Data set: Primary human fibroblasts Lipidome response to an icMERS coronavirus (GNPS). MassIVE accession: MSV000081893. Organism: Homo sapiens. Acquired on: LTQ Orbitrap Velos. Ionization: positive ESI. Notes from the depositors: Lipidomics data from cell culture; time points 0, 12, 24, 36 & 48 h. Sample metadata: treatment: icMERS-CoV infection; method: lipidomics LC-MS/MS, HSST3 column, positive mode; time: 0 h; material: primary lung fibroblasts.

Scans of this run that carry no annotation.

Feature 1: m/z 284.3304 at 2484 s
ProductMz  RA
139.1367   0.06
178.1584   0.05
205.2442   0.05
223.2152   0.13
224.2119   0.73
225.0878   0.09
238.1779   0.11
242.2527   0.10
249.3016   0.16
250.3071   0.06
252.1809   0.05
256.2599   0.05
266.2076   1.00
267.2834   0.69

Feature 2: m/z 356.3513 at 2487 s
ProductMz  RA
212.2580   0.06
240.1765   0.06
267.0461   0.05
268.2213   0.13
282.3178   0.08
296.2938   0.11
297.2256   0.16
298.3344   0.17
311.3051   0.09
320.3541   0.04
327.3670   0.06
328.2872   0.07
338.2433   1.00
339.2262   0.69

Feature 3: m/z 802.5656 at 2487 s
ProductMz  RA
111.0435   0.16
129.0538   0.17
183.1008   0.29
184.0725   0.60
185.1529   1.00
187.0962   0.13
199.1687   0.61
201.1111   0.19
241.1426   0.18
241.2152   0.69
255.1575   0.27
255.2308   0.90
385.2566   0.17
441.3215   0.14

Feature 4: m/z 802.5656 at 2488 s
ProductMz  RA
184.1716   0.07
185.1057   0.14
199.2081   0.13
241.2586   0.32
255.1724   0.44
385.2263   0.29
399.3594   0.16
441.3233   0.34
455.3696   0.40
585.4135   0.73
617.5602   0.07
641.4788   1.00
784.6180   0.17
785.6730   0.13

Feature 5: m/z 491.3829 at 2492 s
ProductMz  RA
391.2881   0.05
403.2327   0.07
417.2369   0.11
431.3780   0.29
433.2905   0.13
434.3999   0.05
445.4877   0.07
447.3322   0.09
455.5543   0.06
463.4424   0.04
472.4379   0.05
473.4220   1.00
474.4395   0.14
482.9787   0.14

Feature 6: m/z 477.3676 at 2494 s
ProductMz  RA
225.1321   0.08
361.4378   0.09
417.3349   0.15
418.8392   0.14
419.4644   0.16
421.3181   0.28
433.3028   0.07
435.5318   0.10
441.4201   0.17
442.4095   0.11
458.7046   0.16
459.4634   1.00
460.4239   0.51
469.0222   0.13

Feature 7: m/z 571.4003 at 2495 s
ProductMz  RA
369.4263   0.09
371.3813   0.22
439.4643   0.11
440.9136   0.11
453.4607   0.09
483.3993   0.14
511.3965   0.28
513.4679   0.23
514.7367   0.13
515.5562   0.13
527.6047   0.16
553.4586   1.00
554.4700   0.78
563.0649   0.96

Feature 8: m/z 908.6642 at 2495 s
ProductMz  RA
227.1998   0.98
255.2308   1.00
663.2814   0.05

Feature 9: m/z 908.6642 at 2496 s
ProductMz  RA
227.1954   0.66
255.2509   1.00
255.9840   0.04
355.1025   0.04
429.2471   0.04
487.4775   0.03
650.4895   0.03
663.4049   0.10
804.3776   0.03
890.8243   0.07
891.7632   0.22

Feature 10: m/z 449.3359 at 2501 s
ProductMz  RA
123.0682   0.07
165.1589   0.06
193.2093   0.06
291.2438   0.05
329.2340   0.05
362.2369   0.06
389.3140   0.19
390.0605   0.07
391.3826   0.16
393.3980   0.07
413.4448   0.15
431.3571   1.00
432.2957   0.25
433.1693   0.25

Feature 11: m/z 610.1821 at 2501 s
ProductMz  RA
149.0445   0.16
167.0549   0.05
221.0838   0.26
225.0422   0.03
239.0943   0.15
266.9982   0.05
281.0505   0.14
285.0089   0.28
299.0609   0.19
344.9755   0.05
355.0692   1.00
400.9838   0.11
415.0355   0.10
418.9942   0.07

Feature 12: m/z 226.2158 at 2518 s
ProductMz  RA
100.0703   0.15
123.1368   0.04
150.1689   0.29
155.0909   0.04
166.0519   0.50
167.1628   1.00
168.1707   0.04
180.1799   0.03
184.1385   0.04
208.1488   0.34
209.1907   0.13

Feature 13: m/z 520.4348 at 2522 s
ProductMz  RA
371.3072   0.05
433.2941   0.06
435.4542   0.05
443.2746   0.03
445.2683   0.03
460.3787   0.12
461.3216   0.04
462.3899   0.06
484.3904   0.06
485.3940   0.06
502.4211   0.39
503.3570   1.00
504.2788   0.05
511.9810   0.05

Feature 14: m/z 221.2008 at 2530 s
ProductMz  RA
99.0716    0.04
109.0250   0.04
121.0585   0.05
137.1280   0.03
151.1062   0.08
161.1496   0.09
161.9827   0.08
163.0361   0.16
165.1394   0.17
175.1342   0.09
179.0894   0.13
180.0329   0.05
193.1943   0.13
203.1524   1.00

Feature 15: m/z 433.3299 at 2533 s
ProductMz  RA
85.0813    0.37
99.0814    0.19
127.0150   0.64
141.0420   0.64
148.9796   0.10
275.1367   0.85
287.9796   0.04
289.1234   1.00
293.1382   0.25
307.1784   0.29
320.9215   0.13
322.9121   0.10
415.2929   0.08
416.3156   0.04

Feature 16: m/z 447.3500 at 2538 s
ProductMz  RA
85.0642    0.16
99.0439    0.12
132.1726   0.04
141.1001   0.61
149.0071   0.07
289.1559   1.00
307.2033   0.43
363.4228   0.06
387.4222   0.05
389.3152   0.07
391.4434   0.06
429.4391   0.45
430.3451   0.10
431.1293   0.62

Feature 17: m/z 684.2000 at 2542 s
ProductMz  RA
149.0444   0.34
167.0548   0.07
221.0836   0.36
225.0423   0.33
239.0942   0.18
281.0501   0.12
285.0087   0.25
299.0608   0.17
341.0166   0.63
355.0688   0.52
359.0273   1.00
400.9828   0.11
429.0876   0.23
552.6028   0.07

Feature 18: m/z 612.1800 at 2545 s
ProductMz  RA
221.1373   0.06
223.0716   0.03
281.1539   0.04
283.1112   0.03
325.3252   0.07
355.0382   0.60
356.0400   0.37
357.0753   1.00
373.0753   0.09
579.0876   0.09
593.5558   0.03
594.6403   0.09
595.5102   0.11

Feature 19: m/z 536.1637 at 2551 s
ProductMz  RA
147.0651   0.05
149.0444   0.56
167.0548   0.14
221.0837   0.11
223.0628   0.11
225.0422   0.03
239.0941   0.07
281.0502   0.70
299.0607   1.00
326.9641   0.06
341.0165   0.11
344.9753   0.21
359.0273   0.15
415.0350   0.47

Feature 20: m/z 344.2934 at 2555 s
ProductMz  RA
281.2250   0.07
299.2641   0.06
309.3543   0.07
326.4034   0.25
327.2197   1.00

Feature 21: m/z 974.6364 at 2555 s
ProductMz  RA
101.0594   0.44
111.0437   0.17
115.0749   0.12
129.0540   0.06
169.0854   0.12
183.1008   0.09
187.0957   0.23
227.1274   0.05
241.1425   0.24
287.1479   0.23
301.1636   0.17
325.3087   1.00
511.3974   0.19
525.4138   0.09

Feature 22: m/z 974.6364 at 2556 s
ProductMz  RA
287.1092   0.16
301.1042   0.24
325.2763   0.92
487.2955   0.85
511.4454   0.50
525.4476   0.61
615.4247   0.09
673.4873   0.93
697.6801   0.20
711.5922   1.00
839.6736   0.17
897.7888   0.66
916.3213   0.07
957.6853   0.12

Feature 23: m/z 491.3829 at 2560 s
ProductMz  RA
309.1363   0.04
403.2028   0.08
415.4878   0.05
417.3034   0.07
429.3905   0.06
431.5164   0.20
433.4795   0.14
435.4261   0.05
455.4516   0.12
463.3710   0.05
472.5081   0.04
473.4100   1.00
474.3739   0.11
482.7470   0.11

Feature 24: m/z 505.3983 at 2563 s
ProductMz  RA
209.2357   0.04
282.0363   0.06
377.2460   0.06
393.1761   0.04
417.2213   0.07
445.4210   0.07
447.4288   0.10
449.3851   0.12
459.4468   0.09
461.4048   0.04
469.5044   0.15
487.4570   1.00
488.3841   0.16
496.9630   0.17

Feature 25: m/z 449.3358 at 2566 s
ProductMz  RA
125.0884   0.04
141.0900   0.05
179.1574   0.04
291.1824   0.05
319.1974   0.05
373.3343   0.04
389.3260   0.11
391.2196   0.16
393.3004   0.04
403.4143   0.05
413.3741   0.08
431.3488   1.00
432.1044   0.14
433.1909   0.08

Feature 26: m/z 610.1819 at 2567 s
ProductMz  RA
149.0445   0.16
167.0550   0.04
221.0838   0.25
239.0943   0.15
266.9980   0.05
281.0504   0.13
285.0088   0.27
299.0609   0.20
344.9751   0.05
355.0691   1.00
400.9837   0.12
415.0353   0.10
418.9942   0.06

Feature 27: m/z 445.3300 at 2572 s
ProductMz  RA
132.0886   0.46
139.1152   0.10
287.1473   0.05
289.2530   0.06
307.2583   0.16
314.3730   0.69
341.1234   0.04
427.4101   0.12
429.1205   1.00

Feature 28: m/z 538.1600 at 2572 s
ProductMz  RA
149.0443   0.90
151.0410   0.26
167.0548   0.23
281.0500   0.66
282.0502   0.27
283.0472   0.68
299.0604   0.84
300.0613   0.42
301.0576   1.00
346.9727   0.34
361.0243   0.21
417.0330   0.74
419.8506   0.45
478.8641   0.33

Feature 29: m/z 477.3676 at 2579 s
ProductMz  RA
181.0698   0.04
255.1496   0.04
329.1450   0.05
357.2301   0.04
403.3114   0.06
415.6938   0.05
417.3635   0.10
419.3509   0.24
421.3004   0.04
434.3666   0.04
441.3934   0.16
459.4030   1.00
460.3869   0.68
468.5044   0.11

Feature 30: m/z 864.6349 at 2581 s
ProductMz  RA
227.1660   0.70
255.1691   1.00
487.3710   0.05
509.2675   0.14
515.4901   0.04
679.5334   0.07
777.6819   0.03
805.9432   0.04
846.5476   0.08
847.7377   0.41
